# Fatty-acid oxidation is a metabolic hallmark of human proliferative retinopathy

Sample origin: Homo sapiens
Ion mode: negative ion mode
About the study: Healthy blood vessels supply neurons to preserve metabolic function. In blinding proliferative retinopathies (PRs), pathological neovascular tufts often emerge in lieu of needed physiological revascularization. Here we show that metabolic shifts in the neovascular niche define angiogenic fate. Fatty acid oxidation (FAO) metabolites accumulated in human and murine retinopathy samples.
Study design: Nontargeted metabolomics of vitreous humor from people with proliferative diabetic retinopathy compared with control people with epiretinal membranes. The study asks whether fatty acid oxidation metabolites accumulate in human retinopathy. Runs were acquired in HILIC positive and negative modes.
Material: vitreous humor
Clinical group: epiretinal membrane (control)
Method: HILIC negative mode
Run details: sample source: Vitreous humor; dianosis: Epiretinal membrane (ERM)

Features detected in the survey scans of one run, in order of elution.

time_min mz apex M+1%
3.31 141.070 5.2e5 -
3.31 599.381 2.6e5 -
3.31 620.026 1.3e5 -
3.32 115.040 6.8e5 -
3.32 305.005 4.7e5 -
3.32 739.003 4.3e5 -
3.32 428.023 4.1e5 -
3.32 223.031 3.4e5 -
3.32 485.024 1.7e5 -
3.32 467.302 3.7e5 -
3.32 197.043 3.1e5 -
3.32 387.000 2.9e5 -
3.32 144.024 2.8e5 -
3.32 175.035 2.1e5 -
3.33 691.388 2.6e5 -
3.33 112.986 2.5e5 -
3.34 649.033 3.2e5 -
3.35 82.003 2.4e5 -
3.35 115.040 7.1e5 -
3.35 731.037 3.8e5 -
3.35 101.024 2.4e5 -
3.35 253.021 2.2e5 -
3.36 489.284 2.5e5 -
3.36 481.318 2.5e5 -
3.36 410.988 5.3e5 -
3.36 656.999 5.1e5 -
3.36 538.019 3.6e5 -
3.36 82.003 2.4e5 -
3.36 510.296 2.1e5 -
3.36 432.265 2.0e5 -
3.36 673.378 1.9e5 -
3.36 574.995 6.1e5 -
3.36 286.104 3.3e5 -
3.37 212.067 3.8e5 -
3.37 495.304 1.9e5 -
3.37 381.009 1.9e5 -
3.37 140.965 5.1e5 -
3.37 214.082 3.1e5 -
3.37 691.389 2.8e5 -
3.37 178.087 2.8e5 -
3.38 141.028 7.3e5 -
3.38 413.004 3.1e5 -
3.38 209.074 2.1e5 -
3.38 551.359 1.9e5 -
3.38 143.024 4.7e5 -
3.38 174.059 3.6e5 -
3.38 492.286 3.0e5 -
3.38 317.021 2.1e5 -
3.38 306.149 2.0e5 -
3.39 504.997 2.3e5 -
3.39 212.085 3.9e5 -
3.39 508.317 3.4e5 -
3.40 169.017 3.4e5 -
3.40 635.360 2.8e5 -
3.40 526.346 2.1e5 -
3.40 643.365 1.9e5 -
3.40 205.054 2.2e5 -
3.40 358.995 2.0e5 -
3.41 212.065 4.7e5 -
3.41 442.271 2.3e5 -
3.41 137.036 1.6e5 -
3.41 142.023 6.9e5 -
3.41 166.018 4.9e5 -
3.41 497.313 1.8e5 -
3.42 254.961 2.0e5 -
3.42 213.075 3.5e5 -
3.43 387.000 2.3e5 -
3.43 339.050 3.2e5 -
3.43 199.171 2.4e5 -
3.44 118.051 1.2e6 -
3.44 212.085 4.0e5 -
3.44 223.011 2.6e5 -
3.44 416.270 2.0e5 -
3.44 139.979 1.8e5 -
3.44 432.265 1.8e5 -
3.45 141.033 3.4e5 -
3.45 140.998 3.0e5 -
3.45 420.265 2.3e5 -
3.45 249.047 3.7e5 -
3.45 223.031 2.9e5 -
3.45 506.302 2.1e5 -
3.46 141.071 5.1e5 -
3.46 463.307 4.9e5 -
3.46 283.264 2.8e5 -
3.46 171.139 2.3e5 -
3.46 83.011 1.8e5 -
3.46 212.090 1.8e5 -
3.47 286.104 3.9e5 -
3.47 485.024 1.8e5 -
3.48 592.029 1.7e5 -
3.48 160.911 1.9e5 -
3.48 158.912 1.8e5 -
3.48 317.021 1.8e5 -
3.49 109.041 1.9e5 -
3.49 138.020 1.9e5 -
3.49 495.056 1.8e5 -
3.50 577.060 1.9e5 -
3.50 637.083 4.5e5 -
3.50 213.049 3.7e5 -
3.50 719.087 2.9e5 -
3.50 709.353 1.8e5 -
3.50 313.113 1.7e5 -
3.50 473.074 1.1e6 19
3.50 555.079 7.3e5 14
3.50 331.050 3.8e5 -
3.50 538.019 3.0e5 -
3.51 391.071 1.6e6 -
3.51 127.051 1.2e6 -
3.51 128.035 4.5e5 -
3.51 413.053 3.8e5 -
3.51 212.085 3.8e5 -
3.51 305.009 3.1e5 -
3.51 286.103 3.0e5 -
3.51 140.993 2.4e5 -
3.51 74.025 3.2e5 -
3.51 167.044 3.2e5 -
3.51 214.079 2.9e5 -
3.51 82.003 2.2e5 -
3.51 196.029 2.0e5 -
3.52 282.057 3.6e5 -
3.52 364.061 3.0e5 -
3.52 141.045 2.1e5 -
3.52 136.991 1.8e5 -
3.52 131.072 1.8e5 -
3.53 141.042 2.8e5 -
3.53 186.038 1.9e5 -
3.53 306.149 1.9e5 -
3.54 446.064 2.8e5 -
3.54 599.381 2.5e5 -
3.54 661.375 1.7e5 -
3.54 450.323 1.6e5 -
3.54 286.104 2.8e5 -
3.54 201.058 1.7e5 -
3.55 100.934 3.8e5 -
3.55 200.989 1.8e5 -
3.56 230.013 1.0e6 -
3.56 739.003 3.8e5 -
3.56 387.052 2.1e5 -
3.56 283.029 1.9e5 -
3.57 206.011 2.9e5 -
3.57 439.307 1.8e5 -
3.57 213.075 3.8e5 -
3.57 413.003 3.3e5 -
3.57 475.307 2.1e5 -
3.57 210.008 1.7e5 -
3.57 453.286 1.7e5 -
3.57 127.040 2.7e5 -
3.58 156.028 2.5e5 -
3.58 305.009 2.3e5 -
3.59 495.304 2.2e5 -
3.59 527.322 1.6e5 -
3.60 262.069 8.2e5 -
3.60 122.022 3.7e5 -
3.60 344.073 2.0e5 -
3.60 87.009 1.6e5 -
3.60 116.072 2.9e5 -
3.61 442.271 2.9e5 -
3.61 131.072 1.7e5 -
3.61 385.008 2.9e5 -
3.61 432.265 2.0e5 -
3.61 121.030 3.1e5 -
3.61 450.294 2.2e5 -
3.61 387.052 2.1e5 -
3.62 145.051 2.7e5 -
3.62 264.016 2.3e5 -
3.62 284.052 2.3e5 -
3.62 212.065 4.4e5 -
3.62 358.995 1.7e5 -
3.63 83.011 1.9e5 -
3.63 673.377 1.8e5 -
3.63 143.991 8.9e5 -
3.63 199.059 6.7e5 -
3.63 212.086 4.4e5 -
3.63 617.349 2.7e5 -
3.63 649.032 2.4e5 -
3.64 692.391 1.8e5 -
3.64 431.281 1.9e5 -
3.64 709.354 1.8e5 -
3.65 434.300 3.7e5 -
3.65 285.047 2.8e5 -
3.65 126.905 1.4e6 -
3.65 449.292 6.6e5 -
3.65 223.009 3.3e5 -
3.65 177.047 3.2e5 -
3.65 292.011 3.2e5 -
3.65 179.056 2.5e5 -
3.65 129.006 1.9e5 -
3.65 382.202 1.6e5 -
3.66 255.107 5.5e5 -
3.66 497.313 2.8e5 -
3.66 553.338 1.9e5 -
3.66 390.254 4.1e5 -
3.67 495.006 2.5e5 -
3.67 727.364 2.4e5 -
3.67 406.249 2.3e5 -
3.67 220.065 1.9e5 -
3.67 554.372 3.4e5 -
3.67 214.082 3.3e5 -
3.67 508.317 2.9e5 -
3.67 581.371 2.7e5 -
3.67 209.073 2.3e5 -
3.67 131.083 2.3e5 -
3.67 471.298 2.1e5 -
3.67 321.196 1.8e5 -
3.67 270.101 1.8e5 -
3.67 178.087 1.8e5 -
3.68 492.286 3.5e5 -
3.68 173.104 1.2e6 -
3.68 223.011 2.0e5 -
3.69 82.003 2.7e5 -
3.69 214.079 2.3e5 -
3.69 424.260 1.8e5 -
3.70 693.385 1.9e5 -
3.70 387.052 1.6e5 -
3.70 435.276 3.2e5 -
3.70 387.000 2.2e5 -
3.71 463.013 1.6e5 -
3.71 249.977 1.6e5 -
3.71 489.284 2.2e5 -
3.71 476.339 1.8e5 -
3.71 643.364 1.8e5 -
3.71 527.323 1.7e5 -
3.71 328.985 1.7e5 -
3.73 124.991 7.6e5 -
3.74 205.054 2.5e5 -
3.74 469.270 1.6e5 -
3.74 438.276 1.6e5 -
3.74 140.996 1.5e5 -
3.74 141.028 6.7e5 -
3.74 257.070 3.1e5 -
3.74 526.346 2.8e5 -
3.74 485.024 2.1e5 -
3.74 523.328 1.9e5 -
3.74 507.295 1.7e5 -
3.75 199.171 1.5e5 -
3.75 691.388 3.1e5 -
3.75 334.144 1.9e5 -
3.75 495.333 1.7e5 -
3.75 235.064 1.6e5 -
3.75 211.065 7.0e5 -
3.75 169.017 3.6e5 -
3.75 129.056 3.3e5 -
3.75 553.037 2.6e5 -
3.75 495.304 2.5e5 -
3.75 305.009 2.0e5 -
3.76 303.005 2.7e5 -
3.76 489.284 2.2e5 -
3.76 635.042 1.7e5 -
3.76 468.303 1.4e5 -
3.77 131.046 6.0e5 -
3.77 212.065 4.4e5 -
3.77 213.049 3.9e5 -
3.77 305.005 2.8e5 -
3.77 399.024 1.8e5 -
3.77 157.012 1.3e5 -
3.77 156.013 1.1e6 -
3.77 408.284 5.5e5 -
3.77 246.981 2.5e5 -
3.77 133.051 2.0e5 -
3.77 211.059 1.4e5 -
3.78 286.105 4.4e5 -
3.78 136.991 2.1e5 -
3.78 272.089 1.8e5 -
3.78 510.296 1.8e5 -
3.78 568.387 1.6e5 -
3.78 114.025 1.6e5 -
3.78 101.024 2.4e5 -
3.78 709.354 2.0e5 -
3.78 418.249 1.9e5 -
3.78 73.029 1.6e5 -
3.79 119.017 9.8e5 -
3.79 225.080 5.3e5 -
3.79 175.035 2.7e5 -
3.79 283.029 1.9e5 -
3.79 467.011 1.4e5 -
3.79 635.360 4.0e5 -
3.79 112.986 3.4e5 -
3.79 381.010 2.7e5 -
3.79 383.234 2.0e5 -
3.79 495.334 1.6e5 -
3.79 321.196 1.5e5 -
3.80 108.996 4.3e5 -
3.80 242.176 3.1e5 -
3.80 497.313 3.1e5 -
3.80 538.346 1.7e5 -
3.80 729.361 1.7e5 -
3.80 643.365 1.6e5 -
3.80 182.013 1.5e5 -
3.80 194.057 6.3e5 -
3.80 364.239 6.0e5 -
3.80 235.112 2.9e5 -
3.81 554.372 3.2e5 -
3.81 253.021 1.9e5 -
3.81 220.065 1.8e5 -
3.81 424.260 1.6e5 -
3.81 210.008 1.5e5 -
3.81 512.331 7.5e5 -
3.81 467.302 4.8e5 -
3.81 526.347 2.9e5 -
3.81 347.021 1.7e5 -
3.81 306.149 1.7e5 -
3.82 468.286 8.2e5 22
3.82 278.154 2.6e5 -
3.82 506.302 2.0e5 -
3.82 258.047 1.9e5 -
3.82 739.004 1.9e5 -
3.82 464.310 1.7e5 -
3.82 176.984 4.0e5 -
3.82 507.295 1.9e5 -
3.82 236.065 6.2e5 -
3.82 414.255 2.8e5 -
3.82 513.331 2.1e5 -
3.82 461.292 1.8e5 -
3.82 408.266 1.6e5 -
3.83 485.313 1.3e6 -
3.83 267.091 2.8e5 -
3.83 115.040 2.7e5 -
3.83 214.082 2.6e5 -
3.83 123.012 1.6e5 -
3.83 500.330 1.5e5 -
3.83 254.961 2.0e5 -
3.84 192.070 6.5e5 -
3.84 459.312 1.7e5 -
3.84 186.974 7.3e5 -
3.84 390.254 4.1e5 -
3.84 174.059 3.7e5 -
3.84 442.271 2.4e5 -
3.84 291.102 1.5e5 -
3.85 212.086 3.9e5 -
3.85 264.016 2.2e5 -
3.85 432.048 2.2e5 -
3.85 155.002 9.3e5 -
3.85 365.223 5.3e5 -
3.85 493.318 3.4e5 -
3.85 268.041 2.9e5 -
3.85 200.989 2.2e5 -
3.85 535.328 2.0e5 -
3.85 420.265 2.0e5 -
3.85 673.377 1.6e5 -
3.85 304.170 1.6e5 -
3.85 432.265 1.6e5 -
3.85 537.343 5.4e5 -
3.85 486.316 3.4e5 -
3.85 439.307 2.6e5 -
3.86 185.043 1.4e6 -
3.86 76.970 2.6e5 -
3.86 317.021 1.9e5 -
3.86 172.023 1.7e5 -
3.87 433.297 1.7e6 -
3.87 208.069 8.6e5 -
3.87 425.292 6.4e5 -
3.87 213.075 3.5e5 -
3.87 617.350 3.0e5 -
3.87 482.302 2.8e5 -
3.87 350.045 2.5e5 -
3.87 450.323 1.9e5 -
3.87 391.239 1.9e5 -
3.87 83.011 1.6e5 -
3.87 128.005 4.8e5 -
3.87 331.000 4.2e5 -
3.87 481.318 3.1e5 20
3.87 257.070 3.1e5 -
3.87 416.270 2.6e5 -
3.87 248.997 2.3e5 -
3.87 74.025 1.9e5 -
3.87 287.098 1.6e5 -
3.87 438.276 1.5e5 -
3.88 525.344 1.1e6 -
3.88 253.075 5.5e5 -
3.88 463.307 4.6e5 -
3.88 499.328 3.9e5 -
3.88 154.947 2.4e5 -
3.88 140.992 2.2e5 -
3.88 451.307 2.2e5 -
3.88 130.051 2.2e5 -
3.88 729.362 1.9e5 -
3.88 299.006 2.9e5 -
3.88 509.314 1.8e5 -
3.88 267.046 1.5e5 -
3.89 209.073 2.5e5 -
3.89 450.294 1.4e5 -
3.89 162.920 2.2e5 -
3.89 382.202 1.6e5 -
3.89 201.026 4.9e5 -
3.90 142.023 4.0e5 -
3.90 216.049 2.1e5 -
3.90 499.040 4.5e5 -
3.90 212.086 3.6e5 -
3.90 130.088 2.1e5 -
3.90 141.004 2.0e5 -
3.90 239.015 1.7e5 -
3.90 731.037 1.6e5 -
3.91 335.034 1.4e6 11
3.91 217.003 9.7e5 -
3.91 494.302 8.6e5 -
3.91 160.922 3.0e5 -
3.91 357.016 2.8e5 -
3.91 439.019 1.6e5 -
3.91 417.037 9.7e5 -
3.91 275.012 3.8e5 -
